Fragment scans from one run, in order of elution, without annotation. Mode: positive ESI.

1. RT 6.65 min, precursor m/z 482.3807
mz=467.3819, relInt=67
mz=466.3801, relInt=339
mz=465.3756, relInt=999
mz=315.2879, relInt=50
mz=284.1753, relInt=174
mz=283.1735, relInt=393
mz=271.2628, relInt=52
mz=221.1370, relInt=55
mz=177.1107, relInt=157
mz=133.0837, relInt=170

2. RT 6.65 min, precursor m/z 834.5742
mz=819.5930, relInt=225
mz=818.5936, relInt=417
mz=817.5891, relInt=893
mz=751.3873, relInt=245
mz=738.5006, relInt=735
mz=737.4999, relInt=999
mz=309.1832, relInt=278
mz=221.1351, relInt=245
mz=177.1108, relInt=291
mz=117.0867, relInt=324

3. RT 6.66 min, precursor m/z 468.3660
mz=452.3610, relInt=235
mz=451.3615, relInt=999
mz=362.2176, relInt=365
mz=284.1800, relInt=135
mz=283.1704, relInt=365
mz=257.2437, relInt=251
mz=243.1489, relInt=143
mz=221.1361, relInt=314
mz=177.1103, relInt=214
mz=133.0843, relInt=418

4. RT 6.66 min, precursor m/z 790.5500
mz=774.5579, relInt=338
mz=773.5648, relInt=999
mz=696.4767, relInt=213
mz=695.4839, relInt=191
mz=694.4772, relInt=400
mz=693.4753, relInt=888
mz=265.1658, relInt=186
mz=189.0416, relInt=200
mz=177.1083, relInt=218
mz=133.0837, relInt=533

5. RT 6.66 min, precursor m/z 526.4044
mz=511.4188, relInt=113
mz=510.4057, relInt=198
mz=509.4037, relInt=999
mz=328.2041, relInt=121
mz=327.1975, relInt=585
mz=316.2879, relInt=126
mz=315.2822, relInt=118
mz=221.1359, relInt=109
mz=177.1092, relInt=144
mz=133.0857, relInt=172

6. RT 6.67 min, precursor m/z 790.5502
mz=775.5582, relInt=188
mz=774.5649, relInt=501
mz=773.5610, relInt=999
mz=693.4688, relInt=446
mz=591.3567, relInt=212
mz=397.2437, relInt=172
mz=271.2564, relInt=185
mz=265.1587, relInt=190
mz=177.1098, relInt=180
mz=133.0842, relInt=188

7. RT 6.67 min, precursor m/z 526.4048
mz=511.4078, relInt=90
mz=510.4044, relInt=367
mz=509.4023, relInt=999
mz=328.2045, relInt=126
mz=327.1985, relInt=621
mz=315.2859, relInt=87
mz=221.1369, relInt=144
mz=183.2090, relInt=92
mz=177.1105, relInt=103
mz=133.0842, relInt=217

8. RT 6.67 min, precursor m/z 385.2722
mz=383.2568, relInt=606
mz=382.2582, relInt=557
mz=365.6946, relInt=475
mz=227.2361, relInt=344
mz=189.0417, relInt=344
mz=177.1133, relInt=999
mz=155.0936, relInt=426
mz=139.0044, relInt=344
mz=133.0822, relInt=737
mz=114.1372, relInt=360

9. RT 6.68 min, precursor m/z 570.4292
mz=555.4361, relInt=113
mz=554.4312, relInt=293
mz=553.4290, relInt=999
mz=371.2259, relInt=464
mz=315.2859, relInt=184
mz=271.2588, relInt=82
mz=265.1614, relInt=82
mz=221.1374, relInt=108
mz=177.1107, relInt=178
mz=133.0849, relInt=207

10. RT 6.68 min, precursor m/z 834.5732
mz=818.5848, relInt=621
mz=817.5839, relInt=999
mz=739.4961, relInt=158
mz=738.5052, relInt=238
mz=737.5015, relInt=761
mz=635.3832, relInt=207
mz=397.2450, relInt=183
mz=315.2834, relInt=225
mz=177.1133, relInt=250
mz=133.0818, relInt=323

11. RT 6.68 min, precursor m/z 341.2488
mz=339.1096, relInt=166
mz=323.2214, relInt=185
mz=247.1718, relInt=83
mz=226.7448, relInt=80
mz=205.1201, relInt=415
mz=163.0734, relInt=999
mz=161.0935, relInt=488
mz=152.0582, relInt=140
mz=129.0580, relInt=80
mz=105.0318, relInt=364

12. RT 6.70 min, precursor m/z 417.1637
mz=385.1164, relInt=300
mz=329.1240, relInt=252
mz=276.0815, relInt=310
mz=275.0768, relInt=999
mz=257.0673, relInt=931
mz=241.0727, relInt=266
mz=177.0884, relInt=760
mz=111.0417, relInt=365
mz=105.0323, relInt=736
mz=101.0574, relInt=211

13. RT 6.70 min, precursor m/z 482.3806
mz=466.3799, relInt=437
mz=465.3770, relInt=999
mz=284.1763, relInt=144
mz=283.1734, relInt=572
mz=265.1644, relInt=63
mz=222.1430, relInt=58
mz=221.1362, relInt=130
mz=199.1256, relInt=64
mz=177.1107, relInt=222
mz=133.0847, relInt=356

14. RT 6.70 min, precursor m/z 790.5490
mz=777.4053, relInt=291
mz=601.3185, relInt=408
mz=577.3000, relInt=445
mz=473.2736, relInt=291
mz=401.2140, relInt=501
mz=377.1935, relInt=618
mz=273.1668, relInt=515
mz=201.1100, relInt=328
mz=177.0890, relInt=999
mz=105.0316, relInt=225

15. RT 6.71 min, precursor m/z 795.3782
mz=601.3194, relInt=304
mz=577.2975, relInt=217
mz=473.2731, relInt=223
mz=401.2153, relInt=312
mz=377.1935, relInt=520
mz=273.1670, relInt=462
mz=201.1103, relInt=314
mz=177.0892, relInt=999
mz=111.0424, relInt=327
mz=105.0322, relInt=230

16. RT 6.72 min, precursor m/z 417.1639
mz=415.2776, relInt=516
mz=385.1146, relInt=314
mz=275.0764, relInt=701
mz=257.0657, relInt=999
mz=239.1454, relInt=274
mz=201.1067, relInt=282
mz=178.0956, relInt=346
mz=177.0894, relInt=854
mz=123.0448, relInt=371
mz=105.0317, relInt=491

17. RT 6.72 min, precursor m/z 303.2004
mz=277.1618, relInt=58
mz=201.1440, relInt=175
mz=171.1322, relInt=58
mz=156.0930, relInt=56
mz=147.0859, relInt=51
mz=146.0874, relInt=223
mz=145.0833, relInt=999
mz=135.0258, relInt=61
mz=124.1169, relInt=53
mz=117.0156, relInt=91

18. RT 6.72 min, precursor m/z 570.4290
mz=555.4353, relInt=111
mz=554.4314, relInt=310
mz=553.4275, relInt=999
mz=372.2275, relInt=84
mz=371.2249, relInt=340
mz=271.2590, relInt=98
mz=265.1655, relInt=87
mz=221.1376, relInt=104
mz=177.1091, relInt=125
mz=133.0847, relInt=142

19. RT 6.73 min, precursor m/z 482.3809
mz=467.3780, relInt=69
mz=466.3799, relInt=393
mz=465.3752, relInt=999
mz=315.2910, relInt=50
mz=284.1762, relInt=106
mz=283.1723, relInt=810
mz=271.2616, relInt=48
mz=239.1488, relInt=49
mz=177.1103, relInt=171
mz=133.0844, relInt=222

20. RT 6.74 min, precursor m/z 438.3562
mz=422.3537, relInt=219
mz=421.3514, relInt=779
mz=240.1506, relInt=94
mz=239.1462, relInt=999
mz=221.1377, relInt=132
mz=195.1175, relInt=71
mz=177.1094, relInt=105
mz=151.0924, relInt=92
mz=134.0883, relInt=71
mz=133.0841, relInt=342

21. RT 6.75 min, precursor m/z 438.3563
mz=423.3530, relInt=46
mz=422.3541, relInt=254
mz=421.3506, relInt=815
mz=315.2851, relInt=41
mz=240.1490, relInt=162
mz=239.1469, relInt=999
mz=221.1382, relInt=39
mz=195.1209, relInt=49
mz=177.1101, relInt=135
mz=133.0843, relInt=224

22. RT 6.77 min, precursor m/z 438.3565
mz=423.3576, relInt=55
mz=422.3526, relInt=241
mz=421.3499, relInt=922
mz=377.3194, relInt=67
mz=241.1499, relInt=44
mz=240.1514, relInt=120
mz=239.1471, relInt=999
mz=195.1215, relInt=63
mz=177.1096, relInt=126
mz=133.0842, relInt=306

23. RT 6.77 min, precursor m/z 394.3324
mz=379.3306, relInt=41
mz=378.3253, relInt=114
mz=377.3228, relInt=458
mz=197.1224, relInt=27
mz=196.1234, relInt=101
mz=195.1211, relInt=999
mz=183.2078, relInt=29
mz=177.1098, relInt=53
mz=177.0883, relInt=38
mz=133.0844, relInt=130

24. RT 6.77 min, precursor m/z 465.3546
mz=421.3460, relInt=141
mz=284.1767, relInt=230
mz=283.1724, relInt=999
mz=271.2607, relInt=132
mz=221.1376, relInt=170
mz=195.1227, relInt=132
mz=183.2106, relInt=158
mz=177.1096, relInt=371
mz=133.0853, relInt=420
mz=113.1284, relInt=179

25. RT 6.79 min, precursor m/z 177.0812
mz=158.9651, relInt=20
mz=124.0468, relInt=21
mz=123.0426, relInt=257
mz=106.0631, relInt=22
mz=106.0337, relInt=61
mz=105.0318, relInt=999
mz=105.0031, relInt=31
mz=90.0433, relInt=21

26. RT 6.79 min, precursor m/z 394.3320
mz=379.3297, relInt=32
mz=378.3262, relInt=220
mz=377.3231, relInt=659
mz=196.1230, relInt=107
mz=195.1207, relInt=999
mz=183.2077, relInt=42
mz=177.1093, relInt=191
mz=151.0943, relInt=46
mz=134.0894, relInt=33
mz=133.0841, relInt=190

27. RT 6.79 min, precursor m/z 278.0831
mz=269.0902, relInt=629
mz=215.0219, relInt=396
mz=203.0202, relInt=310
mz=197.0108, relInt=379
mz=185.0125, relInt=474
mz=178.9990, relInt=646
mz=167.0009, relInt=827
mz=159.0278, relInt=327
mz=123.0087, relInt=345
mz=105.0317, relInt=999

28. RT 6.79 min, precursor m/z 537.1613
mz=528.3626, relInt=278
mz=466.1252, relInt=319
mz=428.2657, relInt=278
mz=394.0676, relInt=412
mz=277.0808, relInt=309
mz=178.0942, relInt=381
mz=177.0896, relInt=546
mz=125.9711, relInt=268
mz=123.0472, relInt=268
mz=105.0324, relInt=999

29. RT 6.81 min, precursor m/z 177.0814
mz=158.9601, relInt=65
mz=147.0329, relInt=68
mz=124.0441, relInt=65
mz=123.0420, relInt=500
mz=106.0342, relInt=365
mz=105.0317, relInt=999

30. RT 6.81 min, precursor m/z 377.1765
mz=215.1246, relInt=123
mz=201.1089, relInt=191
mz=196.1236, relInt=126
mz=195.1203, relInt=999
mz=177.0894, relInt=620
mz=151.0906, relInt=123
mz=133.0841, relInt=829
mz=129.0515, relInt=268
mz=111.0407, relInt=139
mz=105.0308, relInt=524

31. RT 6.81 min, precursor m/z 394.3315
mz=379.3275, relInt=75
mz=378.3266, relInt=272
mz=377.3242, relInt=766
mz=271.2627, relInt=39
mz=197.1265, relInt=38
mz=196.1247, relInt=84
mz=195.1209, relInt=999
mz=177.1075, relInt=96
mz=134.0863, relInt=37
mz=133.0833, relInt=214

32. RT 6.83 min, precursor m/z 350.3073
mz=348.1029, relInt=50
mz=334.3038, relInt=55
mz=333.2984, relInt=161
mz=271.2623, relInt=113
mz=226.0807, relInt=52
mz=152.0979, relInt=85
mz=151.0947, relInt=999
mz=133.0863, relInt=107
mz=107.0673, relInt=96
mz=100.9841, relInt=57

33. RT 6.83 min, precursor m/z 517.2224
mz=378.1951, relInt=36
mz=377.1955, relInt=202
mz=178.0919, relInt=92
mz=177.0886, relInt=999
mz=123.0412, relInt=23
mz=105.0323, relInt=168

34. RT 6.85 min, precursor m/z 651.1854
mz=649.2001, relInt=98
mz=635.4094, relInt=54
mz=629.5493, relInt=54
mz=415.2416, relInt=59
mz=388.7566, relInt=54
mz=365.1344, relInt=103
mz=339.1096, relInt=63
mz=338.1036, relInt=197
mz=337.1016, relInt=999
mz=337.0272, relInt=56

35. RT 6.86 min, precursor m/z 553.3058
mz=371.2224, relInt=999
mz=327.1956, relInt=325
mz=315.2809, relInt=449
mz=283.1692, relInt=212
mz=265.1554, relInt=243
mz=227.2330, relInt=262
mz=221.1355, relInt=312
mz=183.2061, relInt=225
mz=177.1084, relInt=712
mz=133.0845, relInt=587

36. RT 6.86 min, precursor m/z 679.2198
mz=627.4356, relInt=37
mz=367.1387, relInt=69
mz=366.1371, relInt=219
mz=365.1333, relInt=999
mz=339.1107, relInt=40
mz=338.1029, relInt=103
mz=337.1017, relInt=470
mz=337.0562, relInt=46
mz=289.1650, relInt=37
mz=201.1140, relInt=36

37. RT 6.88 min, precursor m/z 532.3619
mz=530.3521, relInt=624
mz=529.3455, relInt=520
mz=529.1261, relInt=541
mz=495.0945, relInt=500
mz=452.3476, relInt=500
mz=401.2159, relInt=562
mz=335.1425, relInt=500
mz=313.2368, relInt=999
mz=141.1078, relInt=500
mz=101.0599, relInt=541

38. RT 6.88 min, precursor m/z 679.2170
mz=502.2067, relInt=46
mz=377.2164, relInt=46
mz=367.1373, relInt=101
mz=366.1374, relInt=407
mz=365.1331, relInt=999
mz=355.2825, relInt=72
mz=339.1023, relInt=81
mz=338.1051, relInt=187
mz=337.1011, relInt=743
mz=184.0696, relInt=50

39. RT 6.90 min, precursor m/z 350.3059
mz=333.2936, relInt=113
mz=304.9227, relInt=69
mz=191.9202, relInt=45
mz=183.2078, relInt=69
mz=152.0988, relInt=166
mz=151.0953, relInt=999
mz=133.0850, relInt=138
mz=121.0639, relInt=55
mz=117.0873, relInt=53
mz=107.0688, relInt=51

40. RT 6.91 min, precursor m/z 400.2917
mz=398.2811, relInt=111
mz=353.0727, relInt=111
mz=249.0822, relInt=126
mz=242.9236, relInt=136
mz=235.0922, relInt=106
mz=178.0930, relInt=182
mz=177.0879, relInt=999
mz=155.0615, relInt=106
mz=109.0986, relInt=116
mz=105.0350, relInt=111

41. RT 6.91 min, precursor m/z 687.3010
mz=685.5175, relInt=604
mz=651.4413, relInt=720
mz=640.7027, relInt=558
mz=375.2291, relInt=720
mz=365.1400, relInt=999
mz=333.0751, relInt=581
mz=265.1606, relInt=720
mz=144.1077, relInt=511
mz=143.1026, relInt=744
mz=134.0887, relInt=558

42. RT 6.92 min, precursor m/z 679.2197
mz=677.4866, relInt=55
mz=465.1826, relInt=40
mz=389.2449, relInt=41
mz=366.1371, relInt=271
mz=365.1332, relInt=999
mz=339.1060, relInt=41
mz=338.1033, relInt=65
mz=337.1015, relInt=633
mz=221.1220, relInt=40
mz=177.0880, relInt=61

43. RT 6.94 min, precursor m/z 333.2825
mz=251.1984, relInt=49
mz=169.1139, relInt=56
mz=165.9948, relInt=43
mz=151.0952, relInt=105
mz=150.0614, relInt=133
mz=149.0583, relInt=999
mz=129.0694, relInt=47
mz=106.0376, relInt=41
mz=105.0541, relInt=49
mz=105.0327, relInt=150

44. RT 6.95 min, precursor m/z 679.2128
mz=366.1356, relInt=118
mz=365.2650, relInt=31
mz=365.2118, relInt=31
mz=365.1335, relInt=999
mz=362.3109, relInt=30
mz=339.1011, relInt=37
mz=338.1038, relInt=105
mz=337.1025, relInt=510
mz=107.9635, relInt=31
mz=105.0336, relInt=30

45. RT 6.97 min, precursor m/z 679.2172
mz=677.4004, relInt=34
mz=368.2653, relInt=33
mz=367.1384, relInt=37
mz=366.1364, relInt=191
mz=365.1330, relInt=999
mz=338.1050, relInt=116
mz=337.1017, relInt=417
mz=291.2039, relInt=29
mz=155.0961, relInt=27
mz=100.9700, relInt=31

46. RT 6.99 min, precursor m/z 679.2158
mz=676.4718, relInt=54
mz=675.4743, relInt=42
mz=367.1377, relInt=75
mz=366.1372, relInt=252
mz=365.1342, relInt=999
mz=352.2438, relInt=47
mz=339.1047, relInt=53
mz=338.1026, relInt=130
mz=337.1029, relInt=605
mz=133.0845, relInt=52

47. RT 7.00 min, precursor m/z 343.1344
mz=265.1573, relInt=62
mz=260.0989, relInt=52
mz=215.1815, relInt=52
mz=195.1395, relInt=57
mz=164.0767, relInt=163
mz=163.0739, relInt=999
mz=160.9895, relInt=50
mz=107.0462, relInt=54
mz=106.0323, relInt=64
mz=105.0325, relInt=249

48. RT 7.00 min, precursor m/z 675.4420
mz=667.4930, relInt=41
mz=659.4988, relInt=43
mz=366.1366, relInt=232
mz=365.1338, relInt=999
mz=343.1550, relInt=77
mz=338.1028, relInt=45
mz=337.1021, relInt=558
mz=243.0941, relInt=39
mz=234.0690, relInt=39
mz=141.1103, relInt=39

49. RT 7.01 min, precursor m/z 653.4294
mz=651.3240, relInt=29
mz=629.5742, relInt=28
mz=367.1485, relInt=25
mz=365.1474, relInt=25
mz=339.1095, relInt=57
mz=338.1047, relInt=223
mz=337.1028, relInt=999
mz=201.1141, relInt=31
mz=134.0887, relInt=31
mz=133.0848, relInt=24

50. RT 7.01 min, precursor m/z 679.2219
mz=638.4901, relInt=29
mz=605.0201, relInt=27
mz=367.1371, relInt=52
mz=366.1374, relInt=327
mz=366.0331, relInt=27
mz=365.1329, relInt=999
mz=339.1116, relInt=71
mz=338.1043, relInt=113
mz=337.1033, relInt=418
mz=105.0317, relInt=26

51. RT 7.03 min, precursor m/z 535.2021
mz=529.3777, relInt=703
mz=519.3438, relInt=703
mz=443.0802, relInt=962
mz=325.2081, relInt=703
mz=272.9577, relInt=962
mz=256.2335, relInt=962
mz=221.0509, relInt=962
mz=177.0968, relInt=814
mz=133.0821, relInt=739
mz=105.0377, relInt=999

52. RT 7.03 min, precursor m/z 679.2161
mz=397.3728, relInt=34
mz=367.1386, relInt=70
mz=366.1351, relInt=359
mz=365.1344, relInt=999
mz=339.1053, relInt=70
mz=338.1043, relInt=70
mz=337.1025, relInt=792
mz=335.1826, relInt=37
mz=323.1248, relInt=36
mz=238.9272, relInt=33

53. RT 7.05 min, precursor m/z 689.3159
mz=633.3356, relInt=757
mz=418.1471, relInt=727
mz=377.1809, relInt=757
mz=366.1203, relInt=757
mz=365.1321, relInt=999
mz=286.0966, relInt=636
mz=227.1251, relInt=787
mz=177.0888, relInt=757
mz=111.0802, relInt=666
mz=105.0326, relInt=847

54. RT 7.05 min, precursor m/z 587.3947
mz=581.3821, relInt=513
mz=579.4114, relInt=495
mz=578.9047, relInt=540
mz=427.3034, relInt=225
mz=349.7776, relInt=225
mz=298.1661, relInt=243
mz=247.0810, relInt=234
mz=133.0836, relInt=999
mz=131.0760, relInt=234
mz=102.0698, relInt=225

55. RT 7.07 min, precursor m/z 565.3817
mz=559.8718, relInt=413
mz=558.9127, relInt=333
mz=556.8938, relInt=999
mz=458.7763, relInt=320
mz=365.1342, relInt=506
mz=338.1044, relInt=333
mz=285.2698, relInt=440
mz=233.0782, relInt=373
mz=133.0855, relInt=733
mz=102.0722, relInt=400

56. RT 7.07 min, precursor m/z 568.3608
mz=566.4108, relInt=457
mz=565.9072, relInt=999
mz=565.4083, relInt=639
mz=559.3698, relInt=293
mz=557.4042, relInt=489
mz=556.8935, relInt=280
mz=281.1844, relInt=124
mz=241.2529, relInt=142
mz=221.1365, relInt=164
mz=133.0836, relInt=235

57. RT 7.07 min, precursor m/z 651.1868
mz=521.2164, relInt=42
mz=365.1321, relInt=65
mz=339.1118, relInt=139
mz=338.1069, relInt=335
mz=337.1834, relInt=48
mz=337.1023, relInt=999
mz=263.1665, relInt=38
mz=233.0569, relInt=38
mz=150.0593, relInt=38
mz=145.1033, relInt=42

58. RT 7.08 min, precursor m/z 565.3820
mz=559.8801, relInt=351
mz=559.3723, relInt=421
mz=557.9042, relInt=328
mz=557.3923, relInt=835
mz=556.8947, relInt=999
mz=525.2867, relInt=289
mz=337.1002, relInt=226
mz=276.1531, relInt=234
mz=177.1106, relInt=320
mz=133.0833, relInt=226

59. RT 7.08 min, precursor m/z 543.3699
mz=537.8574, relInt=196
mz=537.3596, relInt=340
mz=535.8906, relInt=235
mz=535.3913, relInt=450
mz=534.8823, relInt=999
mz=509.9890, relInt=189
mz=436.8082, relInt=189
mz=337.1022, relInt=300
mz=210.1078, relInt=242
mz=133.0814, relInt=281

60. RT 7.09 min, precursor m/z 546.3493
mz=544.4015, relInt=445
mz=543.8966, relInt=999
mz=543.3968, relInt=554
mz=538.3615, relInt=174
mz=537.8609, relInt=241
mz=537.3575, relInt=220
mz=535.8766, relInt=199
mz=535.3912, relInt=436
mz=534.8814, relInt=445
mz=337.1036, relInt=474

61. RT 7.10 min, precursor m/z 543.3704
mz=541.4451, relInt=321
mz=537.3585, relInt=624
mz=535.8839, relInt=321
mz=535.3826, relInt=624
mz=534.8837, relInt=999
mz=519.0104, relInt=357
mz=509.9973, relInt=294
mz=507.5016, relInt=259
mz=337.1046, relInt=294
mz=133.0827, relInt=508

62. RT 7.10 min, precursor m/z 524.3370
mz=522.3855, relInt=277
mz=521.8816, relInt=999
mz=521.3846, relInt=842
mz=521.2150, relInt=244
mz=516.3501, relInt=305
mz=515.8507, relInt=363
mz=515.3449, relInt=685
mz=513.3700, relInt=582
mz=512.8716, relInt=355
mz=133.0858, relInt=260

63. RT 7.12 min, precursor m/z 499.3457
mz=493.8312, relInt=292
mz=493.3341, relInt=370
mz=491.8638, relInt=153
mz=491.3556, relInt=578
mz=490.8541, relInt=999
mz=392.7435, relInt=88
mz=384.2339, relInt=70
mz=285.2745, relInt=90
mz=177.0893, relInt=191
mz=133.0828, relInt=117

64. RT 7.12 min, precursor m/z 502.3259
mz=500.3780, relInt=456
mz=499.8702, relInt=340
mz=499.3710, relInt=676
mz=493.8326, relInt=473
mz=493.3332, relInt=423
mz=491.3543, relInt=477
mz=490.8564, relInt=999
mz=384.2338, relInt=182
mz=377.2136, relInt=220
mz=133.0840, relInt=270

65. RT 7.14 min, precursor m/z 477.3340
mz=471.8254, relInt=180
mz=471.3211, relInt=414
mz=469.8482, relInt=414
mz=469.3459, relInt=806
mz=468.8426, relInt=999
mz=373.2115, relInt=128
mz=285.2756, relInt=166
mz=254.1365, relInt=125
mz=188.1014, relInt=131
mz=133.0835, relInt=215

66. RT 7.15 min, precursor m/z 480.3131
mz=478.3582, relInt=226
mz=477.8599, relInt=418
mz=477.3601, relInt=288
mz=471.8210, relInt=634
mz=471.3195, relInt=999
mz=469.8480, relInt=351
mz=469.3436, relInt=630
mz=468.8409, relInt=985
mz=373.7133, relInt=231
mz=373.2118, relInt=365

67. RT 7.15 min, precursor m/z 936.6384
mz=934.5685, relInt=999
mz=919.6430, relInt=843
mz=459.9098, relInt=444
mz=353.1956, relInt=489
mz=309.1936, relInt=444
mz=287.1703, relInt=533
mz=285.9318, relInt=555
mz=221.1351, relInt=466
mz=195.1171, relInt=555
mz=177.1178, relInt=510

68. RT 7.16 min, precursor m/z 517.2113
mz=458.1645, relInt=169
mz=457.1748, relInt=315
mz=448.2342, relInt=219
mz=400.1922, relInt=215
mz=275.0786, relInt=219
mz=273.1688, relInt=181
mz=201.1120, relInt=206
mz=178.0901, relInt=184
mz=177.0885, relInt=999
mz=105.0305, relInt=259

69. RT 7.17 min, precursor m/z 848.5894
mz=831.6034, relInt=999
mz=803.0352, relInt=160
mz=485.2979, relInt=215
mz=337.1107, relInt=257
mz=329.3032, relInt=243
mz=285.2725, relInt=284
mz=221.1342, relInt=340
mz=134.0885, relInt=160
mz=133.0854, relInt=180
mz=117.0893, relInt=215

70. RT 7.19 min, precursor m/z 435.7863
mz=433.8338, relInt=91
mz=433.3370, relInt=135
mz=428.2985, relInt=123
mz=427.7919, relInt=176
mz=427.2928, relInt=999
mz=425.3130, relInt=95
mz=424.8157, relInt=309
mz=329.1840, relInt=107
mz=318.1915, relInt=132
mz=210.1106, relInt=88

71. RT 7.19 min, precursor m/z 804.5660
mz=789.5857, relInt=551
mz=788.5777, relInt=373
mz=787.5771, relInt=999
mz=787.4988, relInt=280
mz=337.1012, relInt=355
mz=221.1374, relInt=308
mz=197.2221, relInt=355
mz=177.1063, relInt=345
mz=133.0821, relInt=579
mz=105.0315, relInt=420

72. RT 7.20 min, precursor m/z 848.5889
mz=832.6086, relInt=999
mz=831.6074, relInt=845
mz=778.5695, relInt=442
mz=768.8199, relInt=423
mz=381.1105, relInt=404
mz=354.2236, relInt=404
mz=316.1081, relInt=423
mz=289.1613, relInt=404
mz=205.1032, relInt=442
mz=177.0833, relInt=538

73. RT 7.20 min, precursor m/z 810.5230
mz=808.6028, relInt=511
mz=807.6109, relInt=888
mz=806.6028, relInt=999
mz=790.5724, relInt=910
mz=365.1306, relInt=511
mz=287.1903, relInt=577
mz=251.0499, relInt=488
mz=230.9491, relInt=488
mz=177.0912, relInt=599
mz=149.1327, relInt=466

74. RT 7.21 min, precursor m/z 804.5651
mz=801.2896, relInt=431
mz=788.5800, relInt=603
mz=787.5726, relInt=999
mz=534.8854, relInt=465
mz=491.3102, relInt=413
mz=422.2958, relInt=413
mz=349.1456, relInt=465
mz=177.1128, relInt=534
mz=133.0837, relInt=741
mz=117.0911, relInt=431

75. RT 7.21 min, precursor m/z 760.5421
mz=745.5597, relInt=300
mz=744.5491, relInt=610
mz=743.5460, relInt=999
mz=353.2029, relInt=310
mz=285.2777, relInt=390
mz=231.0640, relInt=280
mz=222.8664, relInt=270
mz=221.1352, relInt=400
mz=197.2234, relInt=360
mz=177.1086, relInt=649

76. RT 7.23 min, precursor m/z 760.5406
mz=744.5607, relInt=393
mz=743.5486, relInt=999
mz=547.3306, relInt=115
mz=329.3047, relInt=115
mz=309.1936, relInt=144
mz=285.2790, relInt=151
mz=222.1398, relInt=94
mz=177.1087, relInt=137
mz=161.1129, relInt=155
mz=133.0850, relInt=162

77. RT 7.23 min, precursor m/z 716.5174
mz=700.5291, relInt=409
mz=699.5214, relInt=999
mz=338.1076, relInt=246
mz=337.1028, relInt=557
mz=329.2946, relInt=207
mz=265.1689, relInt=207
mz=221.1326, relInt=240
mz=177.1099, relInt=262
mz=177.0889, relInt=497
mz=105.0315, relInt=224

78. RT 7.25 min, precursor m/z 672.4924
mz=670.4178, relInt=147
mz=657.5135, relInt=116
mz=656.5011, relInt=437
mz=655.4980, relInt=999
mz=329.3067, relInt=299
mz=309.1899, relInt=290
mz=285.2794, relInt=143
mz=265.1645, relInt=219
mz=177.1099, relInt=245
mz=133.0830, relInt=335

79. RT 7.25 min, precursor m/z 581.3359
mz=578.8633, relInt=919
mz=512.7582, relInt=999
mz=500.7415, relInt=879
mz=337.0814, relInt=959
mz=237.1754, relInt=839
mz=230.1643, relInt=959
mz=228.8180, relInt=759
mz=221.1275, relInt=919
mz=202.0736, relInt=919
mz=178.0926, relInt=879

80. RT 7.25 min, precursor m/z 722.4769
mz=581.3634, relInt=536
mz=489.2938, relInt=462
mz=381.1129, relInt=444
mz=377.1813, relInt=444
mz=365.1366, relInt=888
mz=337.1046, relInt=999
mz=269.0594, relInt=481
mz=220.0350, relInt=481
mz=123.0449, relInt=592
mz=105.0326, relInt=462

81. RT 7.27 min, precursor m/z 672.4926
mz=656.4987, relInt=417
mz=655.4947, relInt=999
mz=567.4371, relInt=91
mz=459.2801, relInt=140
mz=329.3022, relInt=157
mz=285.2780, relInt=194
mz=221.1353, relInt=106
mz=177.1083, relInt=348
mz=163.0711, relInt=83
mz=133.0838, relInt=257

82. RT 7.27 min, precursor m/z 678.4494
mz=674.5203, relInt=31
mz=425.3697, relInt=36
mz=367.1404, relInt=36
mz=366.1365, relInt=173
mz=365.1324, relInt=999
mz=365.0481, relInt=29
mz=338.1091, relInt=109
mz=337.1034, relInt=578
mz=331.2555, relInt=31
mz=294.2071, relInt=30

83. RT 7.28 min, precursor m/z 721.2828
mz=718.4607, relInt=814
mz=687.4352, relInt=962
mz=655.2974, relInt=814
mz=582.3683, relInt=851
mz=581.3746, relInt=777
mz=446.2619, relInt=999
mz=365.1330, relInt=851
mz=320.2006, relInt=888
mz=283.2552, relInt=925
mz=105.0315, relInt=851

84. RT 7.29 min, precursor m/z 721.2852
mz=718.3717, relInt=170
mz=578.3056, relInt=117
mz=399.1766, relInt=109
mz=378.1996, relInt=215
mz=377.1951, relInt=170
mz=178.0922, relInt=158
mz=177.0894, relInt=999
mz=123.0426, relInt=182
mz=106.0351, relInt=123
mz=105.0320, relInt=762

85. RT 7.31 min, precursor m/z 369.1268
mz=367.1425, relInt=322
mz=361.0953, relInt=322
mz=275.0786, relInt=375
mz=257.0660, relInt=285
mz=239.0573, relInt=248
mz=203.0218, relInt=184
mz=185.0092, relInt=310
mz=177.0879, relInt=816
mz=123.0417, relInt=282
mz=105.0315, relInt=999

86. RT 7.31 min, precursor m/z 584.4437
mz=582.3667, relInt=249
mz=581.3641, relInt=416
mz=569.4474, relInt=133
mz=568.4470, relInt=404
mz=567.4441, relInt=999
mz=371.2271, relInt=136
mz=329.3012, relInt=131
mz=285.2796, relInt=101
mz=177.1103, relInt=140
mz=133.0836, relInt=161

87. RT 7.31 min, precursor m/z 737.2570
mz=735.4827, relInt=871
mz=594.1766, relInt=871
mz=386.1325, relInt=935
mz=378.1437, relInt=510
mz=365.1317, relInt=489
mz=265.1602, relInt=510
mz=178.0955, relInt=999
mz=177.0919, relInt=659
mz=163.1152, relInt=617
mz=105.0307, relInt=617

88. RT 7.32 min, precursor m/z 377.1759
mz=251.0413, relInt=154
mz=208.9652, relInt=46
mz=201.1095, relInt=74
mz=195.1254, relInt=54
mz=183.0984, relInt=92
mz=178.0929, relInt=126
mz=177.0891, relInt=999
mz=161.0196, relInt=46
mz=106.0359, relInt=72
mz=105.0307, relInt=420

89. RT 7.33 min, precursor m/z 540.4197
mz=525.4264, relInt=117
mz=524.4213, relInt=229
mz=523.4183, relInt=999
mz=329.3004, relInt=79
mz=327.1981, relInt=123
mz=286.2770, relInt=64
mz=285.2759, relInt=66
mz=177.1093, relInt=69
mz=133.0851, relInt=85
mz=131.0668, relInt=50

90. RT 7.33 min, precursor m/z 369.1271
mz=367.2029, relInt=368
mz=367.1366, relInt=270
mz=366.1389, relInt=233
mz=361.0929, relInt=481
mz=275.0785, relInt=458
mz=261.8007, relInt=233
mz=257.0707, relInt=346
mz=185.0115, relInt=278
mz=177.0888, relInt=571
mz=105.0323, relInt=999

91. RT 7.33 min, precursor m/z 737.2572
mz=689.4802, relInt=411
mz=600.3824, relInt=431
mz=441.2320, relInt=411
mz=377.1003, relInt=490
mz=365.1351, relInt=999
mz=343.1938, relInt=510
mz=343.1629, relInt=411
mz=303.1508, relInt=431
mz=187.1355, relInt=372
mz=156.1302, relInt=372

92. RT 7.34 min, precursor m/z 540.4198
mz=524.4177, relInt=288
mz=523.4191, relInt=999
mz=507.9906, relInt=111
mz=329.3044, relInt=214
mz=327.2020, relInt=229
mz=285.2744, relInt=206
mz=241.2490, relInt=181
mz=177.1129, relInt=140
mz=133.0831, relInt=280
mz=117.0871, relInt=100

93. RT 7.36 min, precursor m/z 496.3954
mz=481.4015, relInt=86
mz=480.3932, relInt=330
mz=479.3923, relInt=999
mz=329.3084, relInt=91
mz=286.2802, relInt=86
mz=285.2789, relInt=199
mz=283.1753, relInt=351
mz=177.1103, relInt=135
mz=133.0838, relInt=262
mz=117.0885, relInt=91

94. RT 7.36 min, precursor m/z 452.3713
mz=437.3756, relInt=80
mz=436.3676, relInt=329
mz=435.3661, relInt=999
mz=329.3003, relInt=81
mz=285.2763, relInt=183
mz=241.2502, relInt=84
mz=239.1468, relInt=439
mz=177.1094, relInt=164
mz=151.0939, relInt=70
mz=133.0829, relInt=156

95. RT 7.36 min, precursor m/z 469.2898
mz=451.3417, relInt=648
mz=449.3840, relInt=594
mz=421.3528, relInt=621
mz=337.1071, relInt=594
mz=325.1686, relInt=621
mz=313.2657, relInt=999
mz=177.0993, relInt=594
mz=171.1420, relInt=621
mz=159.9819, relInt=567
mz=97.0629, relInt=648

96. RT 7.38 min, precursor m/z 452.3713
mz=436.3711, relInt=291
mz=435.3657, relInt=999
mz=413.1813, relInt=225
mz=329.3069, relInt=78
mz=285.2747, relInt=199
mz=273.0245, relInt=89
mz=239.1463, relInt=318
mz=141.1101, relInt=78
mz=134.0868, relInt=127
mz=133.0848, relInt=221

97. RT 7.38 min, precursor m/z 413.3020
mz=398.3442, relInt=137
mz=394.3483, relInt=137
mz=380.3001, relInt=137
mz=367.2396, relInt=137
mz=345.8288, relInt=162
mz=327.9710, relInt=137
mz=274.0303, relInt=162
mz=273.0283, relInt=999
mz=179.0946, relInt=150
mz=177.0914, relInt=169

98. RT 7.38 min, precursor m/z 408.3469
mz=392.3405, relInt=304
mz=391.3395, relInt=999
mz=365.1336, relInt=52
mz=297.2433, relInt=57
mz=285.2807, relInt=60
mz=252.0479, relInt=159
mz=251.0442, relInt=602
mz=195.1203, relInt=397
mz=177.1061, relInt=144
mz=133.0837, relInt=65

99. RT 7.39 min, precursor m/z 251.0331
mz=240.0840, relInt=200
mz=233.0323, relInt=999
mz=211.1062, relInt=200
mz=203.8866, relInt=380
mz=189.0033, relInt=210
mz=179.0573, relInt=190
mz=161.1307, relInt=210
mz=153.0704, relInt=260
mz=152.0606, relInt=340
mz=127.0527, relInt=290

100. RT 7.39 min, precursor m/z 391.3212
mz=377.3173, relInt=55
mz=375.2079, relInt=54
mz=253.0487, relInt=37
mz=252.0490, relInt=122
mz=251.0447, relInt=999
mz=239.7668, relInt=39
mz=195.1199, relInt=147
mz=175.0109, relInt=51
mz=152.0597, relInt=48
mz=133.0839, relInt=71

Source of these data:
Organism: Homo sapiens
Instrument: maXis
Material: skin swab
Project: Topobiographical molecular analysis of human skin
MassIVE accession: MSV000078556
